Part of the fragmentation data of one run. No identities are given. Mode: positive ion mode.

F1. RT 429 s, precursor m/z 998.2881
281.0501 -> I=6
341.0167 -> I=7
355.0691 -> I=20
371.0995 -> I=21
429.0871 -> I=17
445.1192 -> I=14
503.1028 -> I=9
519.1366 -> I=3
963.2455 -> I=13
998.2843 -> I=100

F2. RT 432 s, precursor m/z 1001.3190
355.0700 -> I=56
356.0702 -> I=49
357.0678 -> I=43
371.1007 -> I=63
372.1012 -> I=54
373.0990 -> I=47
430.0872 -> I=41
431.0865 -> I=40
446.1191 -> I=36
966.2471 -> I=100

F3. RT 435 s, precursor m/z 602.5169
88.0798 -> I=11
88.1128 -> I=100
212.1139 -> I=8
416.2529 -> I=3
417.2571 -> I=13
439.3644 -> I=11

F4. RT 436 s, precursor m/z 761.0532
492.3458 -> I=8
493.3469 -> I=5
579.5301 -> I=24
580.5425 -> I=17
625.9206 -> I=8
629.2726 -> I=5
671.3122 -> I=9
715.4664 -> I=5
739.5276 -> I=6
761.0494 -> I=100

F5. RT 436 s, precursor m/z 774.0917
184.0724 -> I=36
492.3528 -> I=6
580.5317 -> I=10
601.5098 -> I=11
602.5262 -> I=12
725.5007 -> I=24
726.5086 -> I=10
762.5956 -> I=84
763.5970 -> I=100
774.0917 -> I=38

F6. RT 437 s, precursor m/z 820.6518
184.0728 -> I=12
762.5999 -> I=100
820.6513 -> I=23

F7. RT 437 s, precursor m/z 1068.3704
88.1118 -> I=38
784.5826 -> I=32
1033.2949 -> I=61
1068.3673 -> I=100

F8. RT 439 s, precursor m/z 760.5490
184.0747 -> I=2
445.1990 -> I=5
492.3438 -> I=8
579.5358 -> I=17
628.2711 -> I=6
671.3116 -> I=3
715.4445 -> I=4
739.0236 -> I=4
758.4829 -> I=3
760.5441 -> I=100

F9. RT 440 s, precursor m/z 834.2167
223.0636 -> I=4
267.0001 -> I=5
281.0518 -> I=8
297.0834 -> I=3
341.0194 -> I=12
355.0708 -> I=36
371.1021 -> I=40
429.0886 -> I=18
445.1204 -> I=25
834.2191 -> I=100

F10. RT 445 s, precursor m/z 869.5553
579.5347 -> I=2
601.5145 -> I=5
725.5096 -> I=11
784.5814 -> I=64
869.5599 -> I=100

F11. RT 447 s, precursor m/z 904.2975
88.1124 -> I=46
548.2902 -> I=61
725.4984 -> I=49
784.5847 -> I=95
844.4692 -> I=85
844.5732 -> I=51
844.6104 -> I=44
860.5967 -> I=73
860.6288 -> I=43
904.2852 -> I=100

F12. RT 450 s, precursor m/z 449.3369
59.0631 -> I=68
350.3390 -> I=2
449.3375 -> I=100

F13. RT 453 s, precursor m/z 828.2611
281.0602 -> I=5
341.0230 -> I=5
355.0643 -> I=9
429.0887 -> I=36
765.5201 -> I=19
768.0303 -> I=5
768.6011 -> I=6
784.5504 -> I=5
784.6069 -> I=5
828.2565 -> I=100

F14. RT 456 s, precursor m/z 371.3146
59.0636 -> I=32
71.0882 -> I=6
100.1135 -> I=21
101.0620 -> I=59
129.0554 -> I=55
241.1789 -> I=11
266.9995 -> I=56
354.3759 -> I=39
355.0661 -> I=100
355.0799 -> I=58

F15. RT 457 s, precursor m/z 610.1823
147.0637 -> I=3
221.0834 -> I=11
266.9977 -> I=7
281.0507 -> I=10
355.0674 -> I=44
371.0986 -> I=5
400.9855 -> I=4
415.0243 -> I=3
575.5149 -> I=4
610.1821 -> I=100

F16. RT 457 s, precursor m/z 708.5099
439.2032 -> I=3
495.2623 -> I=14
551.3283 -> I=18
607.3929 -> I=29
663.4531 -> I=61
708.5096 -> I=100

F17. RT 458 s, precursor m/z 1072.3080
281.0509 -> I=10
341.0167 -> I=10
355.0691 -> I=31
371.1007 -> I=31
429.0878 -> I=23
445.1197 -> I=24
503.1062 -> I=12
519.1386 -> I=5
1037.2675 -> I=25
1072.3030 -> I=100

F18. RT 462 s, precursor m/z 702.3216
702.2970 -> I=20
702.3260 -> I=100
702.4085 -> I=12
702.4485 -> I=1
702.4862 -> I=2
702.5199 -> I=5
702.5500 -> I=2
702.5806 -> I=2

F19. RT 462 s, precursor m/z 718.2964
184.0720 -> I=7
611.2593 -> I=1
718.2953 -> I=100

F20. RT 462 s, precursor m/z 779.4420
100.1139 -> I=7
221.0477 -> I=5
474.3355 -> I=3
719.4617 -> I=13
743.4614 -> I=100
744.6282 -> I=22
744.6415 -> I=13
779.4424 -> I=64

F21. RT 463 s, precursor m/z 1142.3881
88.1120 -> I=24
355.0659 -> I=7
663.2262 -> I=9
785.5659 -> I=5
885.2269 -> I=5
885.2563 -> I=5
1107.3042 -> I=100
1107.3695 -> I=3
1111.4218 -> I=9

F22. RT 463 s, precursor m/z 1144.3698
88.1146 -> I=6
355.0686 -> I=2
505.0955 -> I=3
784.5832 -> I=6
785.5738 -> I=7
1059.4269 -> I=4
1109.3085 -> I=33
1144.3783 -> I=100

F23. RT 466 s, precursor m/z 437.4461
88.1132 -> I=100
149.0232 -> I=71
150.0278 -> I=43
256.9615 -> I=46
280.1609 -> I=29
336.1924 -> I=16
392.2906 -> I=66
392.3035 -> I=12
420.3594 -> I=24
437.4500 -> I=61

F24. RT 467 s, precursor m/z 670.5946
88.1124 -> I=33
102.1297 -> I=3
397.2968 -> I=16
425.3311 -> I=12
670.5978 -> I=100

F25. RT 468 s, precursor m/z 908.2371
266.9986 -> I=3
281.0511 -> I=8
341.0185 -> I=9
355.0701 -> I=25
371.1010 -> I=28
429.0891 -> I=14
445.1192 -> I=19
503.1064 -> I=2
519.1383 -> I=4
908.2362 -> I=100

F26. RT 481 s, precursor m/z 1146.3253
281.0509 -> I=6
341.0179 -> I=6
355.0696 -> I=20
371.1010 -> I=19
429.0883 -> I=17
445.1197 -> I=14
503.1063 -> I=7
519.1383 -> I=3
1111.2867 -> I=19
1146.3220 -> I=100

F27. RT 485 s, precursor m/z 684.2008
147.0654 -> I=2
207.0316 -> I=3
221.0844 -> I=5
266.9992 -> I=3
281.0508 -> I=4
341.0179 -> I=20
355.0694 -> I=12
400.9846 -> I=3
429.0881 -> I=30
684.2020 -> I=100

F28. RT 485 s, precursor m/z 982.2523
281.0508 -> I=5
341.0139 -> I=4
355.0674 -> I=20
371.0999 -> I=18
415.0353 -> I=2
429.0858 -> I=11
445.1224 -> I=12
503.1117 -> I=2
519.1414 -> I=3
982.2559 -> I=100

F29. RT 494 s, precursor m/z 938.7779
149.0223 -> I=13
167.0379 -> I=4
261.1459 -> I=5
279.1599 -> I=4
391.2873 -> I=100
419.3501 -> I=19
475.4126 -> I=43
531.4788 -> I=5
548.5070 -> I=69
878.8743 -> I=3

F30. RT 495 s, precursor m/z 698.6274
88.1131 -> I=34
425.3235 -> I=6
551.5061 -> I=3
581.5331 -> I=2
583.5506 -> I=10
638.3036 -> I=2
638.3502 -> I=4
639.4180 -> I=4
663.4816 -> I=2
698.6304 -> I=100

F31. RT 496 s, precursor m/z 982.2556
266.9994 -> I=2
281.0513 -> I=5
341.0178 -> I=6
355.0700 -> I=18
371.1020 -> I=19
429.0892 -> I=9
445.1199 -> I=13
503.1070 -> I=2
519.1379 -> I=3
982.2582 -> I=100

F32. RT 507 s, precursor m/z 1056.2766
266.9981 -> I=1
281.0501 -> I=3
341.0173 -> I=3
355.0690 -> I=11
371.1004 -> I=13
429.0875 -> I=7
445.1183 -> I=10
503.1035 -> I=1
519.1375 -> I=2
1056.2675 -> I=100

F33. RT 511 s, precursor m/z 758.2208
147.0656 -> I=2
207.0317 -> I=2
221.0838 -> I=4
281.0510 -> I=18
341.0182 -> I=9
355.0700 -> I=5
415.0362 -> I=6
429.0891 -> I=9
503.1069 -> I=14
758.2202 -> I=100

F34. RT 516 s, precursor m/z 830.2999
88.1135 -> I=33
89.1168 -> I=4
139.9164 -> I=1
723.3534 -> I=3
726.0644 -> I=2
743.4467 -> I=3
770.4845 -> I=3
830.2956 -> I=100

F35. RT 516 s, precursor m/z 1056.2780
266.9981 -> I=2
281.0500 -> I=4
341.0171 -> I=5
355.0689 -> I=16
371.1005 -> I=19
429.0887 -> I=9
445.1193 -> I=12
503.1039 -> I=2
519.1386 -> I=3
1056.2714 -> I=100

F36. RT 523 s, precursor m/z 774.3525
429.0686 -> I=1
445.2053 -> I=3
675.1158 -> I=2
675.1425 -> I=3
689.2345 -> I=2
715.4429 -> I=2
716.4588 -> I=1
756.6273 -> I=1
757.1826 -> I=1
774.3574 -> I=100

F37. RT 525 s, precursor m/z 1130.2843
266.9987 -> I=1
281.0511 -> I=3
341.0179 -> I=3
355.0700 -> I=10
371.1009 -> I=14
429.0882 -> I=6
445.1200 -> I=10
503.1086 -> I=2
519.1391 -> I=2
1130.2922 -> I=100

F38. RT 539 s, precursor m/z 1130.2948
266.9993 -> I=1
281.0509 -> I=3
341.0171 -> I=4
355.0698 -> I=11
371.1010 -> I=15
429.0883 -> I=7
445.1194 -> I=10
503.1060 -> I=2
519.1385 -> I=2
1130.2941 -> I=100

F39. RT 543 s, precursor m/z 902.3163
88.1130 -> I=100
784.5739 -> I=9
839.5497 -> I=6
842.0809 -> I=3
842.1772 -> I=13
842.4169 -> I=3
842.4660 -> I=3
842.5541 -> I=29
885.3811 -> I=7

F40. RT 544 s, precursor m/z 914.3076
100.1128 -> I=9
829.4341 -> I=24
854.5285 -> I=6
854.5594 -> I=12
905.2744 -> I=19
914.3043 -> I=100

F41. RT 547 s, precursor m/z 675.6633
360.3526 -> I=21
640.6282 -> I=100
658.6389 -> I=2
675.6650 -> I=12

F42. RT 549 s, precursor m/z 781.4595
475.3270 -> I=2
641.6268 -> I=2
680.6188 -> I=100
685.2237 -> I=2
696.5977 -> I=15
719.5959 -> I=2
743.4630 -> I=4
746.6279 -> I=3
764.6207 -> I=5
781.4632 -> I=54

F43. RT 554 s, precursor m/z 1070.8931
413.2664 -> I=95
680.6210 -> I=100
1070.8984 -> I=78

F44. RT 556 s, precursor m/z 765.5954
102.1289 -> I=3
580.5385 -> I=18
680.6194 -> I=95
765.5933 -> I=100

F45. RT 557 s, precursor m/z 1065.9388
149.0231 -> I=14
167.0331 -> I=7
279.1621 -> I=8
360.3472 -> I=8
391.2873 -> I=100
640.6246 -> I=67
675.6667 -> I=33
681.6233 -> I=7
1065.9257 -> I=23
1065.9475 -> I=7

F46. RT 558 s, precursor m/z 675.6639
360.3525 -> I=15
640.6282 -> I=100
658.6384 -> I=2
675.6664 -> I=11

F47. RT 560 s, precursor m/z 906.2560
207.0319 -> I=2
221.0843 -> I=7
281.0510 -> I=8
295.1031 -> I=2
341.0180 -> I=10
355.0700 -> I=22
429.0885 -> I=31
503.1068 -> I=3
889.2316 -> I=3
906.2558 -> I=100

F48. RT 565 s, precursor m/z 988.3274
100.1133 -> I=7
355.0565 -> I=2
821.4753 -> I=4
893.5082 -> I=2
907.5202 -> I=12
925.5282 -> I=3
928.4049 -> I=3
928.4888 -> I=2
928.5118 -> I=3
988.3330 -> I=100

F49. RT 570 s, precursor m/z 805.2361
281.0508 -> I=32
341.0192 -> I=22
355.0706 -> I=60
356.0709 -> I=22
371.1023 -> I=51
429.0877 -> I=24
500.6880 -> I=32
501.6935 -> I=23
612.8864 -> I=24
805.2355 -> I=100

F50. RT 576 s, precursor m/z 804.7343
301.1487 -> I=2
413.2654 -> I=94
414.2695 -> I=100
744.4551 -> I=2
804.7368 -> I=4

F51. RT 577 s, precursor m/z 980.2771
221.0844 -> I=6
281.0515 -> I=13
295.1030 -> I=2
341.0180 -> I=7
355.0702 -> I=13
415.0366 -> I=4
429.0887 -> I=20
503.1069 -> I=17
963.2490 -> I=3
980.2731 -> I=100

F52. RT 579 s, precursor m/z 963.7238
291.2321 -> I=11
347.2584 -> I=2
655.4901 -> I=11
945.7197 -> I=1
963.7235 -> I=100

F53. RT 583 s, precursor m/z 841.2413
223.0638 -> I=14
266.9988 -> I=13
281.0505 -> I=35
297.0822 -> I=11
341.0166 -> I=27
355.0708 -> I=84
371.1013 -> I=67
429.0900 -> I=36
445.1193 -> I=29
841.2446 -> I=100

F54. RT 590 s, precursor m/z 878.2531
223.0625 -> I=10
266.9987 -> I=14
281.0509 -> I=31
297.0822 -> I=11
341.0187 -> I=27
355.0695 -> I=76
371.1012 -> I=65
429.0887 -> I=34
445.1200 -> I=31
878.2534 -> I=100

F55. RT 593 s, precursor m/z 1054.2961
221.0841 -> I=6
281.0511 -> I=11
341.0179 -> I=5
355.0697 -> I=21
415.0362 -> I=3
429.0882 -> I=14
503.1070 -> I=13
577.1250 -> I=4
1037.2690 -> I=5
1054.2931 -> I=100

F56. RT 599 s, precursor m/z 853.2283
547.7628 -> I=2
548.7717 -> I=30
549.7799 -> I=16
550.7720 -> I=1
612.8855 -> I=20
613.8908 -> I=6
853.2320 -> I=100

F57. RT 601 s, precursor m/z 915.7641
281.0500 -> I=7
341.0202 -> I=8
355.0684 -> I=19
356.0677 -> I=6
371.1034 -> I=16
429.0873 -> I=6
430.0879 -> I=5
445.1188 -> I=7
519.1365 -> I=4
915.7672 -> I=100

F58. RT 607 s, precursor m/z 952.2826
266.9977 -> I=8
281.0515 -> I=17
297.0799 -> I=6
341.0184 -> I=18
355.0690 -> I=52
371.1018 -> I=44
429.0878 -> I=25
445.1138 -> I=20
845.5422 -> I=6
952.2750 -> I=100

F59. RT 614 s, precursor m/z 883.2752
577.8141 -> I=4
578.8176 -> I=19
579.8267 -> I=20
580.8250 -> I=13
581.8323 -> I=5
610.8729 -> I=13
611.8811 -> I=11
612.8842 -> I=7
613.8924 -> I=3
883.2787 -> I=100

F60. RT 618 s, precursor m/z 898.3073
593.8387 -> I=17
594.8438 -> I=18
595.8479 -> I=13
596.8553 -> I=8
597.8589 -> I=4
609.8676 -> I=9
610.8719 -> I=10
611.8824 -> I=7
612.8873 -> I=2
898.2969 -> I=100

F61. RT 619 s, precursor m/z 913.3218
607.8497 -> I=3
608.8573 -> I=27
609.8618 -> I=21
610.8723 -> I=10
611.8786 -> I=7
612.8843 -> I=12
613.8929 -> I=7
614.8950 -> I=1
913.3165 -> I=100

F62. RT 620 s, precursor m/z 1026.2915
266.9998 -> I=5
281.0513 -> I=11
297.0814 -> I=5
341.0189 -> I=11
355.0701 -> I=36
371.1005 -> I=34
429.0874 -> I=21
445.1186 -> I=18
503.1162 -> I=6
1026.2874 -> I=100

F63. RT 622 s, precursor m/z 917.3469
611.8784 -> I=8
612.8837 -> I=68
613.8909 -> I=46
614.8945 -> I=5
917.3421 -> I=100

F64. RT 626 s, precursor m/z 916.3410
610.8721 -> I=12
611.8768 -> I=71
612.8836 -> I=68
613.8903 -> I=38
614.8936 -> I=5
913.4050 -> I=2
916.3345 -> I=100

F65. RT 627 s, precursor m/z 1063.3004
355.0655 -> I=18
371.0976 -> I=23
429.0791 -> I=15
445.1225 -> I=13
918.2676 -> I=15
920.2820 -> I=65
921.2986 -> I=15
923.3033 -> I=26
1003.2706 -> I=100
1063.2908 -> I=100

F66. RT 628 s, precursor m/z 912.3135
606.8446 -> I=2
607.8524 -> I=19
608.8587 -> I=24
609.8644 -> I=23
610.8693 -> I=17
611.8760 -> I=11
612.8826 -> I=7
613.8886 -> I=3
614.8973 -> I=1
912.3138 -> I=100

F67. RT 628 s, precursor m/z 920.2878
613.8909 -> I=33
614.8940 -> I=84
615.8976 -> I=100
616.9026 -> I=5

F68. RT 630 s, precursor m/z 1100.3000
266.9971 -> I=4
281.0516 -> I=9
341.0174 -> I=9
355.0691 -> I=31
371.1015 -> I=32
429.0882 -> I=20
445.1188 -> I=19
503.1059 -> I=5
519.1406 -> I=3
1100.3070 -> I=100

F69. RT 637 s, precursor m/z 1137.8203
281.0491 -> I=7
341.0168 -> I=8
355.0696 -> I=23
356.0705 -> I=5
371.1010 -> I=25
372.1051 -> I=4
429.0898 -> I=14
445.1190 -> I=14
503.1063 -> I=5
1137.8191 -> I=100

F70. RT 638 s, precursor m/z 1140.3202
355.0705 -> I=12
356.0725 -> I=5
357.0677 -> I=6
371.1024 -> I=10
372.1010 -> I=5
373.1018 -> I=5
429.0918 -> I=5
445.1191 -> I=5
446.1218 -> I=6
1140.3201 -> I=100

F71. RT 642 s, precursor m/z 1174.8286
266.9991 -> I=3
281.0509 -> I=5
341.0169 -> I=6
355.0699 -> I=18
356.0701 -> I=3
371.1002 -> I=17
429.0887 -> I=11
445.1216 -> I=12
446.1229 -> I=3
1174.8282 -> I=100

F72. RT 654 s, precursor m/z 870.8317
579.5317 -> I=2
580.5344 -> I=16
581.5409 -> I=34
582.5422 -> I=48
583.5468 -> I=31
870.8264 -> I=100

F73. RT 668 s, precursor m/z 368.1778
88.1135 -> I=100
102.1303 -> I=65
133.9836 -> I=33
147.1179 -> I=39
281.1051 -> I=98
281.1576 -> I=40
307.9550 -> I=32
333.2883 -> I=59
351.1580 -> I=30
351.2974 -> I=38

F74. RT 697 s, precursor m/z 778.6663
116.1445 -> I=4
221.0477 -> I=13
461.2933 -> I=5
473.3297 -> I=20
579.5344 -> I=3
713.5751 -> I=3
725.6119 -> I=9
743.6223 -> I=69
761.6297 -> I=8
778.6552 -> I=100

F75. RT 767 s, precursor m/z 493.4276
60.0834 -> I=3
102.1288 -> I=100
103.1320 -> I=27
476.3004 -> I=3

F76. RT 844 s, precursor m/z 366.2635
88.1133 -> I=52
201.0454 -> I=11
279.0934 -> I=100
366.2649 -> I=14

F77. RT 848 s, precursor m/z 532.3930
55.0208 -> I=2
89.0069 -> I=3
115.0216 -> I=3
143.0162 -> I=27
161.0274 -> I=3
277.2151 -> I=3
329.2141 -> I=33
403.2333 -> I=5
515.3587 -> I=15
515.4119 -> I=100

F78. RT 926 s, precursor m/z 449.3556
59.0625 -> I=100
102.1292 -> I=2

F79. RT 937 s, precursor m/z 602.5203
88.1135 -> I=100
89.0617 -> I=3
133.0880 -> I=5
212.1192 -> I=31
385.3182 -> I=3
413.2707 -> I=4
416.2606 -> I=12
417.2602 -> I=15
537.2549 -> I=7
555.2746 -> I=3

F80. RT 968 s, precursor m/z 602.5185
88.1131 -> I=100
133.0856 -> I=6
212.1188 -> I=24
414.2679 -> I=6
416.2599 -> I=9
417.2579 -> I=14
525.2235 -> I=5
537.2597 -> I=6
542.3068 -> I=3
585.4102 -> I=8

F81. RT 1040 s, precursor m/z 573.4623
59.0630 -> I=13
356.2986 -> I=2
413.2668 -> I=2
414.2670 -> I=2
415.2702 -> I=4
453.1841 -> I=10
453.2350 -> I=2
513.2563 -> I=4
556.4210 -> I=5
573.4614 -> I=100

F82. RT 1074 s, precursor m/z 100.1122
53.0418 -> I=4
55.0577 -> I=100
83.0877 -> I=79
100.1139 -> I=85

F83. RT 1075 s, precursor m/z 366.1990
88.1134 -> I=34
201.0451 -> I=11
254.9030 -> I=3
279.0928 -> I=100
282.1766 -> I=3
296.9171 -> I=3
305.9510 -> I=3
306.1599 -> I=4
348.9815 -> I=4
366.1991 -> I=39

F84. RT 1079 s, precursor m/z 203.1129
82.9986 -> I=100
101.0092 -> I=67
111.0044 -> I=4
125.0242 -> I=5
143.0177 -> I=13
143.0338 -> I=3
143.0562 -> I=85
161.0668 -> I=3
161.0955 -> I=3
203.1132 -> I=33

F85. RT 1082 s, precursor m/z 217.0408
71.9571 -> I=3
98.9757 -> I=100
114.9180 -> I=10
155.0702 -> I=3
157.0179 -> I=36
157.0301 -> I=12
158.9459 -> I=2
173.0714 -> I=9
200.1411 -> I=9

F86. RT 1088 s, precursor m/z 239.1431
84.0820 -> I=5
88.1152 -> I=6
105.0343 -> I=14
127.0510 -> I=5
128.0348 -> I=5
163.0762 -> I=31
170.0833 -> I=8
180.9788 -> I=10
197.0908 -> I=16
239.1396 -> I=100

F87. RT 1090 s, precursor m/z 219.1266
54.9880 -> I=6
71.9530 -> I=2
98.9761 -> I=100
158.9959 -> I=11
159.0326 -> I=37

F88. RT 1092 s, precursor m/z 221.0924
83.0000 -> I=77
98.9766 -> I=66
100.9723 -> I=100
101.0086 -> I=55
143.0193 -> I=37
143.0536 -> I=54
160.9960 -> I=40
161.0336 -> I=70
161.0992 -> I=40
203.1129 -> I=38

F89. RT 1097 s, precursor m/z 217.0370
54.9881 -> I=10
98.9761 -> I=100
114.9170 -> I=4
114.9249 -> I=5
127.0733 -> I=3
156.9742 -> I=6
157.0186 -> I=53
158.0134 -> I=7
159.0083 -> I=4
175.1120 -> I=4

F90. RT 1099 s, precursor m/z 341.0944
152.0646 -> I=8
158.9021 -> I=9
220.9413 -> I=8
229.0376 -> I=11
236.9308 -> I=6
236.9667 -> I=6
256.9695 -> I=7
258.9664 -> I=6
280.9806 -> I=6
341.0919 -> I=100

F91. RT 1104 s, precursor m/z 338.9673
98.9766 -> I=19
158.9969 -> I=26
159.0319 -> I=15
174.9373 -> I=10
180.9772 -> I=7
219.0168 -> I=16
219.0576 -> I=14
219.0922 -> I=13
256.9654 -> I=68
338.9680 -> I=100

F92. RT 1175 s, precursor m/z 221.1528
83.0000 -> I=33
98.9761 -> I=70
100.9748 -> I=100
101.0095 -> I=50
143.0565 -> I=74
160.9977 -> I=41
161.0325 -> I=84
161.0983 -> I=30
203.1104 -> I=31
221.1539 -> I=50

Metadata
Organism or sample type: Rattus norvegicus
Method: RP LC-QTOF
Material: lipid standards
Project: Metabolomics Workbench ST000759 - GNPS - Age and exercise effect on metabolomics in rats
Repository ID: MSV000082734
